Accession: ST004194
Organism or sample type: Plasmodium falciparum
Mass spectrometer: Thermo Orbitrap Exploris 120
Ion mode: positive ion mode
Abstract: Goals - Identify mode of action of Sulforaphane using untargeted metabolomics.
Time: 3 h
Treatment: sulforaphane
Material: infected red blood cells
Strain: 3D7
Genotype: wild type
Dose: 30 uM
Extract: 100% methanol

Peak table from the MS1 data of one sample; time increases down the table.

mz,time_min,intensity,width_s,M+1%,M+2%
761.544,6.28,2.4e5,26,-,-
286.310,6.30,4.9e5,37,-,-
252.109,6.30,4.9e5,9,-,-
340.274,6.30,4.1e5,13,-,-
90.746,6.30,3.8e5,33,-,-
796.585,6.30,2.7e5,20,-,-
189.123,6.31,1.4e6,19,-,-
811.604,6.31,1.2e6,59,-,-
124.039,6.31,6.8e5,10,-,-
244.264,6.31,6.3e5,16,-,-
836.544,6.31,5.0e5,16,-,-
794.445,6.31,4.4e5,7,-,-
227.183,6.31,3.6e5,8,-,-
183.160,6.31,3.3e5,73,-,-
276.728,6.31,3.1e5,13,-,-
98.060,6.31,2.7e5,5,-,-
687.201,6.31,2.6e5,94,-,-
162.149,6.33,1.7e6,17,-,-
382.180,6.33,1.3e6,14,28,-
748.586,6.33,1.1e6,27,-,-
764.608,6.33,6.4e5,21,-,-
834.600,6.33,5.6e5,30,-,-
840.704,6.33,4.7e5,20,-,-
365.207,6.33,4.6e5,12,-,-
814.634,6.33,3.9e5,16,-,-
314.280,6.33,3.8e5,16,-,-
730.538,6.33,3.7e5,15,-,-
772.031,6.33,3.4e5,8,-,-
184.144,6.33,3.3e5,62,-,-
840.574,6.33,3.0e5,65,-,-
724.528,6.33,2.9e5,46,-,-
764.523,6.33,2.5e5,32,-,-
770.569,6.34,4.6e5,44,-,-
794.569,6.34,4.3e5,41,-,-
807.573,6.34,3.9e5,35,-,-
227.168,6.34,3.8e5,8,-,-
702.543,6.34,3.1e5,11,-,-
761.646,6.34,2.4e5,12,-,-
676.328,6.36,4.7e5,8,-,-
830.719,6.36,3.5e5,36,-,-
750.543,6.39,2.6e5,12,-,-
152.071,6.42,1.4e6,9,-,-
612.181,6.42,7.9e5,107,-,-
730.574,6.42,4.8e5,53,-,-
814.633,6.43,3.0e5,28,-,-
256.300,6.45,4.8e5,25,-,-
87.401,6.45,4.8e5,49,-,-
227.182,6.45,2.7e5,54,-,-
400.198,6.45,2.7e5,16,-,-
835.604,6.45,2.5e5,26,-,-
168.065,6.47,8.2e5,14,-,-
654.114,6.47,2.9e5,16,-,-
453.376,6.47,2.6e5,5,-,-
310.140,6.48,1.2e6,18,-,-
757.558,6.48,6.6e5,50,-,-
769.557,6.48,5.3e5,27,-,-
229.182,6.48,2.6e5,5,-,-
340.272,6.50,4.0e5,8,-,-
212.102,6.50,2.5e5,5,-,-
758.223,6.51,6.2e5,34,-,-
837.619,6.51,5.2e5,27,-,-
377.146,6.51,4.4e5,15,-,-
679.542,6.51,4.1e5,5,-,-
269.161,6.53,1.3e6,21,17,-
531.256,6.53,9.4e5,14,-,-
484.745,6.53,6.9e5,17,-,-
227.168,6.53,4.2e5,16,-,-
272.295,6.53,3.4e5,31,-,-
839.564,6.53,3.3e5,58,-,-
763.532,6.53,2.5e5,14,-,-
383.218,6.54,8.4e5,72,-,-
194.067,6.54,5.1e5,8,-,-
233.915,6.54,3.5e5,77,-,-
213.178,6.54,2.5e5,12,-,-
232.154,6.56,1.6e6,11,-,-
219.134,6.56,8.8e5,31,-,-
636.556,6.56,4.2e5,62,-,-
145.097,6.56,4.0e5,36,-,-
235.913,6.56,3.3e5,48,-,-
634.541,6.56,3.3e5,67,-,-
244.082,6.56,3.1e5,15,-,-
768.592,6.56,2.5e5,16,-,-
340.273,6.57,4.2e5,7,-,-
680.554,6.57,2.6e5,10,-,-
454.368,6.57,2.6e5,19,-,-
605.305,6.57,2.5e5,20,-,-
485.247,6.59,3.9e5,19,-,-
313.176,6.59,2.7e5,60,-,-
340.278,6.59,2.5e5,26,-,-
263.139,6.60,1.4e6,16,16,-
340.247,6.60,5.0e5,26,-,-
247.152,6.60,3.3e5,11,-,-
72.081,6.62,1.2e6,80,-,-
440.251,6.62,7.0e5,26,24,-
639.575,6.62,2.7e5,65,-,-
307.212,6.62,2.6e5,16,-,-
213.095,6.62,2.6e5,32,-,-
247.135,6.63,3.9e5,7,-,-
668.422,6.63,3.1e5,8,-,-
207.124,6.66,4.3e5,90,-,-
340.272,6.66,3.9e5,13,-,-
865.184,6.66,2.9e5,17,-,-
248.141,6.68,4.4e5,14,-,-
257.150,6.68,4.1e5,65,-,-
321.192,6.68,2.6e5,33,-,-
471.354,6.71,1.2e6,52,-,-
403.198,6.71,8.6e5,20,-,-
99.055,6.71,2.6e5,36,-,-
690.508,6.72,2.7e5,44,-,-
227.169,6.74,3.0e5,20,-,-
259.165,6.75,2.8e5,71,-,-
472.357,6.77,3.6e5,47,-,-
676.026,6.77,2.5e5,13,-,-
144.982,6.79,2.0e6,100,-,-
128.071,6.79,6.0e5,94,-,-
340.273,6.79,4.2e5,12,-,-
259.283,6.79,2.8e5,46,-,-
365.128,6.79,2.7e5,20,-,-
428.276,6.79,2.4e5,49,-,-
89.071,6.80,5.5e5,58,-,-
90.634,6.80,4.7e5,5,-,-
305.124,6.80,2.7e5,14,-,-
453.316,6.82,3.8e5,17,-,-
400.244,6.83,7.8e5,83,35,-
485.272,6.83,4.2e5,16,-,-
212.088,6.83,3.2e5,31,-,-
193.134,6.83,2.8e5,21,-,-
112.087,6.85,1.4e6,85,-,-
258.279,6.85,1.4e6,46,-,-
95.060,6.85,1.2e6,97,-,-
327.337,6.85,3.6e5,41,-,-
229.182,6.85,3.2e5,45,-,-
340.246,6.86,5.5e5,24,-,-
90.634,6.86,4.2e5,5,-,-
612.557,6.86,3.7e5,37,-,-
536.132,6.88,1.6e6,15,-,-
220.118,6.88,7.6e5,15,-,-
387.188,6.88,7.3e5,22,-,-
638.573,6.88,6.9e5,69,-,-
538.128,6.88,3.0e5,11,-,-
179.035,6.88,2.6e5,55,-,-
100.076,6.89,3.1e5,67,-,-
453.376,6.89,2.7e5,34,-,-
426.235,6.89,2.5e5,15,-,-
760.548,6.89,2.4e5,22,64,-
767.543,6.91,4.8e5,52,-,-
146.980,6.92,9.7e5,97,-,-
268.104,6.92,7.7e5,12,-,-
537.135,6.92,3.5e5,15,-,-
86.060,6.94,3.0e5,61,-,-
610.184,6.95,2.6e6,356,-,-
537.166,6.95,7.4e5,12,-,-
686.201,6.95,5.5e5,103,-,-
412.797,6.95,5.0e5,8,-,-
90.634,6.95,4.6e5,5,-,-
538.163,6.95,4.5e5,13,-,-
279.093,6.95,3.5e5,58,-,-
762.859,6.95,3.4e5,17,-,-
613.182,6.95,3.2e5,81,-,-
251.070,6.97,5.5e5,16,-,-
679.550,6.97,5.3e5,15,-,-
369.352,6.97,5.1e5,68,-,-
276.196,6.98,1.2e6,93,-,-
627.433,6.98,5.2e5,74,-,-
212.101,7.00,3.0e5,41,-,-
213.095,7.00,3.0e5,13,-,-
245.095,7.00,2.6e5,13,-,-
524.283,7.00,2.5e5,12,-,-
90.634,7.01,4.0e5,7,-,-
239.114,7.01,3.3e5,20,-,-
680.013,7.01,2.7e5,16,-,-
814.557,7.04,2.8e5,25,-,-
81.045,7.07,1.8e6,214,-,-
463.352,7.09,4.5e5,25,-,-
172.116,7.09,3.4e5,91,-,-
215.139,7.10,2.4e6,21,11,-
194.085,7.10,6.8e5,95,-,-
727.842,7.10,4.7e5,18,-,-
971.673,7.10,4.6e5,66,71,-
213.178,7.10,3.4e5,13,-,-
453.315,7.10,3.1e5,6,-,-
104.107,7.10,3.1e5,11,-,-
765.378,7.10,2.6e5,13,-,-
190.107,7.12,4.1e5,35,-,-
213.095,7.12,4.0e5,9,-,-
679.481,7.12,3.8e5,26,-,-
679.462,7.12,3.0e5,46,-,-
526.874,7.12,2.8e5,42,-,-
151.061,7.12,2.7e5,8,-,-
880.592,7.12,2.5e5,23,-,-
462.349,7.13,2.2e6,35,-,-
113.107,7.15,7.5e5,88,-,-
361.140,7.15,6.1e5,14,-,-
727.341,7.15,5.2e5,15,58,-
501.267,7.16,9.7e5,15,28,-
227.168,7.16,4.1e5,37,-,-
629.849,7.16,2.9e5,15,-,-
288.093,7.20,5.1e5,82,-,-
212.090,7.21,4.0e5,19,-,-
307.212,7.23,3.8e5,10,-,-
462.851,7.24,1.2e6,35,-,-
585.267,7.24,6.2e5,15,-,-
250.051,7.24,2.7e5,33,-,-
176.128,7.24,2.5e5,44,-,-
342.265,7.26,2.8e5,7,-,-
234.077,7.27,6.9e5,41,-,-
625.322,7.27,6.2e5,16,38,-
699.257,7.27,2.6e5,56,-,-
186.124,7.29,6.8e5,104,-,-
235.689,7.29,6.7e5,33,-,-
585.768,7.30,4.0e5,12,-,-
213.095,7.30,3.9e5,14,-,-
453.379,7.30,3.0e5,11,-,-
104.107,7.30,2.5e5,9,-,-
215.175,7.32,3.7e5,99,-,-
229.182,7.32,2.7e5,6,-,-
355.223,7.33,4.9e5,34,-,-
340.273,7.33,4.3e5,27,-,-
215.094,7.33,2.6e5,64,-,-
679.550,7.35,5.3e5,15,-,-
340.246,7.35,5.2e5,35,-,-
536.166,7.36,1.5e6,150,-,-
423.183,7.36,8.8e5,57,-,-
395.215,7.36,5.6e5,35,-,-
404.276,7.36,2.6e5,6,-,-
348.257,7.38,3.7e5,79,-,-
212.090,7.38,3.7e5,4,-,-
652.333,7.38,2.7e5,8,-,-
136.062,7.39,2.6e6,13,-,-
104.071,7.39,1.4e6,98,-,-
298.151,7.39,1.2e6,15,-,-
418.291,7.39,1.1e6,29,27,-
199.217,7.39,6.4e5,75,-,-
212.623,7.39,4.9e5,13,-,-
272.233,7.39,4.5e5,99,-,-
227.183,7.39,4.2e5,60,-,-
179.039,7.41,1.1e6,98,-,-
150.112,7.41,7.2e5,12,-,-
237.196,7.41,5.1e5,74,-,-
212.101,7.41,4.8e5,17,-,-
162.076,7.41,3.7e5,11,-,-
454.368,7.41,2.4e5,17,-,-
210.197,7.41,2.4e5,56,-,-
180.031,7.42,1.4e6,112,-,-
300.278,7.42,4.5e5,9,-,-
199.181,7.42,4.4e5,115,-,-
424.239,7.42,3.1e5,14,-,-
212.121,7.44,2.0e6,15,-,-
698.526,7.44,5.9e5,35,-,-
374.161,7.44,5.5e5,7,-,-
340.272,7.44,4.8e5,25,-,-
175.108,7.44,4.1e5,20,-,-
472.176,7.44,3.4e5,30,-,-
578.274,7.44,3.0e5,61,-,-
348.773,7.45,7.1e5,44,-,-
423.235,7.47,1.6e6,15,-,-
255.145,7.47,8.9e5,19,-,-
239.097,7.47,8.3e5,8,-,-
212.088,7.47,4.7e5,43,-,-
349.767,7.48,1.2e6,25,33,-
88.076,7.48,1.0e6,111,-,-
413.206,7.48,5.4e5,16,-,-
106.086,7.48,4.0e5,48,-,-
276.728,7.48,3.6e5,56,-,-
493.244,7.48,3.4e5,12,-,-
452.322,7.51,5.6e5,102,-,-
227.183,7.51,3.6e5,15,-,-
661.334,7.51,3.5e5,13,-,-
179.035,7.51,3.0e5,42,-,-
261.088,7.53,2.0e6,53,-,-
212.089,7.53,4.6e5,16,-,-
227.168,7.53,3.5e5,30,-,-
554.285,7.53,2.7e5,16,-,-
764.605,7.53,2.6e5,23,-,-
182.190,7.53,2.5e5,11,-,-
549.748,7.54,1.9e6,18,60,-
724.570,7.54,1.2e6,96,-,-
581.296,7.54,8.9e5,13,32,-
340.273,7.54,5.3e5,26,-,-
114.066,7.56,1.7e6,12,-,-
162.149,7.56,8.6e5,30,-,-
286.176,7.56,3.9e5,16,-,-
360.180,7.56,2.5e5,13,-,-
710.275,7.57,5.7e5,24,-,-
239.148,7.57,4.2e5,29,-,-
684.782,7.57,2.7e5,5,-,-
697.522,7.59,1.6e6,36,-,-
998.685,7.59,1.3e6,43,67,-
352.165,7.59,1.2e6,11,-,-
679.549,7.59,5.4e5,19,-,-
538.119,7.59,2.5e5,13,-,-
72.081,7.61,9.8e5,37,-,-
760.643,7.61,6.2e5,5,-,-
409.212,7.62,1.1e6,56,-,-
327.170,7.62,6.4e5,42,-,-
212.102,7.62,5.4e5,15,-,-
582.325,7.62,2.9e5,19,-,-
463.352,7.62,2.9e5,8,-,-
977.383,7.62,2.8e5,6,-,-
225.098,7.64,2.0e6,21,-,-
239.121,7.64,3.9e5,11,-,-
219.098,7.67,3.9e5,20,-,-
270.148,7.67,2.6e5,20,-,-
679.473,7.68,6.1e5,79,-,-
948.374,7.68,4.1e5,11,-,-
184.073,7.68,2.9e5,20,-,-
1027.719,7.70,4.0e5,32,-,-
340.247,7.70,3.8e5,5,-,-
628.286,7.71,8.1e5,15,30,-
763.603,7.71,7.8e5,25,-,-
893.395,7.73,5.9e5,16,56,-
760.870,7.73,4.8e5,13,-,-
1000.691,7.73,3.4e5,33,-,-
192.123,7.73,2.7e5,12,-,-
90.055,7.73,2.6e5,20,-,-
120.081,7.74,1.8e6,5,-,-
245.186,7.74,5.0e5,64,-,-
432.183,7.74,3.2e5,26,-,-
489.767,7.74,3.2e5,10,-,-
312.265,7.74,2.8e5,26,-,-
174.128,7.74,2.8e5,16,-,-
855.476,7.76,1.2e6,4,-,-
212.089,7.76,5.0e5,29,-,-
350.186,7.76,4.0e5,23,-,-
370.209,7.76,3.9e5,15,-,-
212.090,7.76,3.9e5,10,-,-
72.811,7.76,3.5e5,16,-,-
294.155,7.76,3.0e5,18,-,-
804.349,7.77,9.5e5,16,72,-
684.281,7.77,5.1e5,8,-,-
499.405,7.77,4.8e5,60,-,-
213.095,7.77,4.6e5,26,-,-
381.177,7.77,4.2e5,15,-,-
231.134,7.77,2.9e5,52,-,-
200.097,7.77,2.8e5,9,-,-
699.257,7.77,2.8e5,19,-,-
685.300,7.79,7.2e5,19,60,-
239.130,7.79,3.8e5,10,-,-
1042.950,7.79,2.9e5,14,-,-
398.174,7.79,2.7e5,9,-,-
214.099,7.80,4.6e5,60,-,-
231.251,7.80,4.1e5,52,-,-
195.123,7.80,3.7e5,44,-,-
855.100,7.80,3.1e5,5,-,-
90.091,7.82,2.5e6,4,-,-
498.402,7.82,1.6e6,85,-,-
239.093,7.82,1.3e6,6,-,-
244.111,7.82,1.3e6,15,-,-
760.312,7.82,1.1e6,11,-,-
133.133,7.82,6.9e5,115,-,-
1026.716,7.82,5.4e5,42,-,-
432.307,7.82,5.0e5,15,-,-
924.484,7.82,4.8e5,6,-,-
213.094,7.82,4.6e5,7,-,-
327.206,7.82,3.7e5,26,-,-
790.844,7.82,3.0e5,21,-,-
238.099,7.82,2.8e5,38,-,-
261.145,7.82,2.7e5,40,-,-
543.161,7.83,6.7e5,14,-,-
923.399,7.83,6.0e5,16,83,-
805.851,7.83,2.8e5,16,-,-
399.187,7.85,9.2e5,20,-,-
453.193,7.85,4.1e5,27,-,-
473.174,7.85,3.7e5,29,-,-
1024.700,7.85,2.7e5,26,-,-
880.382,7.86,5.0e5,14,-,-
511.288,7.86,4.2e5,21,-,-
229.182,7.86,3.7e5,27,-,-
542.428,7.86,2.6e5,8,-,-
797.843,7.88,3.2e5,10,-,-
121.084,7.88,3.0e5,9,-,-
235.075,7.89,7.2e5,31,-,-
684.683,7.89,7.2e5,10,-,-
313.071,7.89,5.5e5,13,-,-
689.296,7.91,5.6e5,27,-,-
349.274,7.91,3.1e5,56,-,-
174.128,7.91,2.8e5,15,-,-
885.409,7.91,2.5e5,15,-,-
475.326,7.92,1.7e6,30,-,-
684.383,7.92,6.9e5,19,-,-
927.394,7.92,2.7e5,14,-,-
760.538,7.94,1.8e6,4,-,-
302.125,7.94,7.7e5,6,-,-
124.087,7.94,3.5e5,19,-,-
212.089,7.94,3.3e5,7,-,-
227.168,7.94,2.9e5,5,-,-
1042.448,7.94,2.6e5,8,-,-
725.573,7.95,5.8e5,21,-,-
924.149,7.95,3.9e5,14,-,-
129.102,7.95,3.5e5,62,-,-
118.123,7.97,1.4e6,96,-,-
340.246,7.97,4.7e5,22,-,-
838.560,7.97,2.5e5,13,-,-
138.043,7.98,8.0e5,9,-,-
383.138,7.98,8.0e5,15,-,-
273.084,7.98,5.7e5,9,-,-
684.282,7.98,4.8e5,10,-,-
239.138,7.98,4.7e5,9,-,-
739.282,7.98,4.6e5,15,-,-
977.384,7.98,4.2e5,27,-,-
